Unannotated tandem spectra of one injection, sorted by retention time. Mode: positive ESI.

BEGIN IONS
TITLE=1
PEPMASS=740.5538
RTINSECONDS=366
184.0729 334
185.0757 34
599.5023 411
706.5355 559
730.5985 11
731.5467 62
731.5952 317
732.5507 47
740.5480 999
END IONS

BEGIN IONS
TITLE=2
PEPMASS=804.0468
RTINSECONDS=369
184.0732 276
770.5684 999
782.5710 20
783.5734 31
END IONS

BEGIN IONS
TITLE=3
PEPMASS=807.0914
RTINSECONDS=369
86.0975 52
124.9999 121
184.0727 999
184.8504 24
184.8624 42
184.9593 66
185.0745 175
496.3382 35
803.9861 65
804.9870 106
805.5883 23
END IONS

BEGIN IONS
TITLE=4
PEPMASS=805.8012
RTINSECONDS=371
86.0975 22
124.9995 56
184.0730 999
184.8507 21
184.9600 56
185.0653 24
185.1657 20
496.3384 37
766.5690 33
803.9865 162
END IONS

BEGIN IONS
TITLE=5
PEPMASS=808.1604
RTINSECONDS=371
86.0979 22
125.0003 50
184.0735 999
185.0762 265
186.0780 74
804.9790 22
805.9882 51
806.5668 36
END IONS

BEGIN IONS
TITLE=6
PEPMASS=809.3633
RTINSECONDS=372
184.0737 999
185.0764 272
186.0777 133
806.9840 52
END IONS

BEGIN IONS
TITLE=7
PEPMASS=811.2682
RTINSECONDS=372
184.0730 424
185.0763 131
186.0776 89
782.5670 30
806.5663 30
808.5769 56
809.5795 999
END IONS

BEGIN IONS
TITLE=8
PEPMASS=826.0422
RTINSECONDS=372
184.0726 183
185.0758 31
186.0761 23
782.5639 58
806.5663 54
809.5811 144
810.5861 217
811.5892 999
END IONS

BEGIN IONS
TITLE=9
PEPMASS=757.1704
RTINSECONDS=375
124.9954 51
184.0728 999
185.0724 135
368.3890 52
END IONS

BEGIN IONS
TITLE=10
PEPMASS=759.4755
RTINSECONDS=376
86.0978 31
125.0001 75
184.0732 999
184.8510 27
184.8644 34
184.9598 66
185.0751 283
496.3380 22
497.3410 32
757.1404 159
END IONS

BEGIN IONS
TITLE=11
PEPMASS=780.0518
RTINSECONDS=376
124.9997 34
184.0734 999
185.0761 185
758.5662 240
759.5723 746
760.5759 192
END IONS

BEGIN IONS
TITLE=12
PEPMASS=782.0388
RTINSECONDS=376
86.0978 28
125.0000 70
184.0734 999
184.8505 30
184.8651 31
184.9608 68
185.0664 48
185.1673 36
496.3399 50
526.3284 23
759.5709 32
780.0634 168
END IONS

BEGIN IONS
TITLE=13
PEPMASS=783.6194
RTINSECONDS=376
86.0977 26
125.0000 68
184.0733 999
184.8503 26
184.8649 27
184.9605 54
185.0757 284
496.3388 21
497.3417 25
781.0650 153
END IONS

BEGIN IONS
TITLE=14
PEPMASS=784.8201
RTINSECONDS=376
124.9999 34
184.0735 999
185.0764 383
186.0778 148
782.0626 75
END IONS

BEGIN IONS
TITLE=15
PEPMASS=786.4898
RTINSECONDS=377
124.9995 28
184.0734 999
185.0762 395
186.0773 302
187.0805 44
784.5753 916
END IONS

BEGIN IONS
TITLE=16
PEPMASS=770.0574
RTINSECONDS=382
184.0729 82
579.5349 999
580.5368 505
581.5402 353
751.5458 26
752.5494 22
753.5526 25
758.5674 85
759.5731 82
760.5759 22
END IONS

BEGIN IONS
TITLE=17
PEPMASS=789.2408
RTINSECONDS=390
184.0734 555
185.0760 49
186.0774 62
782.5671 999
END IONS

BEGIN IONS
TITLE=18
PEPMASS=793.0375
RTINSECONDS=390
184.0731 613
185.0760 43
652.5349 25
758.5660 36
759.5736 41
782.5683 39
783.5703 20
784.5839 999
785.5862 225
788.5929 46
789.5983 96
END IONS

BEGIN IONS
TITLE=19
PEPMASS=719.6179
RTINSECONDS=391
124.9995 45
149.0228 775
167.0328 92
184.0726 999
185.0761 162
186.0773 25
191.0723 27
209.0804 65
279.1579 101
391.2839 122
578.5098 40
END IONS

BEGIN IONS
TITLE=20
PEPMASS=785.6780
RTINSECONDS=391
86.0980 29
125.0003 67
184.0736 999
184.8514 26
184.8646 25
184.9606 50
185.0760 304
625.5179 57
766.5612 43
783.0744 168
END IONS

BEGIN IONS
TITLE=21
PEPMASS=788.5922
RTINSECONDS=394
184.0735 325
185.0764 50
186.0776 48
187.0797 12
772.5850 541
788.5968 999
END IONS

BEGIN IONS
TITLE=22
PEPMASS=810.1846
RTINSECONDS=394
86.0978 23
125.0001 52
184.0733 999
185.0761 277
186.0777 80
788.5982 35
807.9968 75
END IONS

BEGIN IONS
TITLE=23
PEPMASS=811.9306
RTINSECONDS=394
124.9997 29
184.0735 999
185.0762 241
186.0777 82
809.0013 47
809.5882 30
END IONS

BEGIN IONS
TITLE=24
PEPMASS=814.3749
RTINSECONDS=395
184.0732 260
185.0761 80
186.0773 52
812.6045 999
END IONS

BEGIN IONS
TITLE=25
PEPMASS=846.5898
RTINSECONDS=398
125.0003 24
184.0736 629
496.3398 19
552.3446 15
625.5168 13
759.5730 27
786.4749 34
787.4702 41
808.5845 593
846.5987 999
END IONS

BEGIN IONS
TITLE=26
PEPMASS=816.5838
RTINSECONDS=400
184.0730 264
185.0761 26
675.5299 35
756.5467 37
758.5695 154
772.5751 22
782.5734 20
799.5977 999
808.5856 98
809.5922 20
816.5882 737
END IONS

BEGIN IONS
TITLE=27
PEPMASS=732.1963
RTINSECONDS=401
124.9995 25
184.0732 999
185.0775 98
591.5196 32
714.6014 24
END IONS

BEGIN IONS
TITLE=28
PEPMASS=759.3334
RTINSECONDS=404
184.0734 999
185.0759 103
757.1418 21
END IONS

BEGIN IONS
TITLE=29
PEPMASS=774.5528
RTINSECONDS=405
184.0732 419
185.0758 31
385.2742 152
390.2762 75
627.5331 45
633.5259 47
760.5818 109
768.5878 999
END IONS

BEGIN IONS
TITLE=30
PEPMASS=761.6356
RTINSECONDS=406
86.0978 47
125.0000 111
184.0732 999
184.8507 32
184.8633 58
184.9593 86
185.0751 398
496.3379 39
497.3416 53
505.3470 24
578.5192 37
759.1512 251
END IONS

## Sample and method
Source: Mus musculus
Treatment: maternal Mediterranean diet plus BPA
Time: 10 months
Material: plasma
Dataset: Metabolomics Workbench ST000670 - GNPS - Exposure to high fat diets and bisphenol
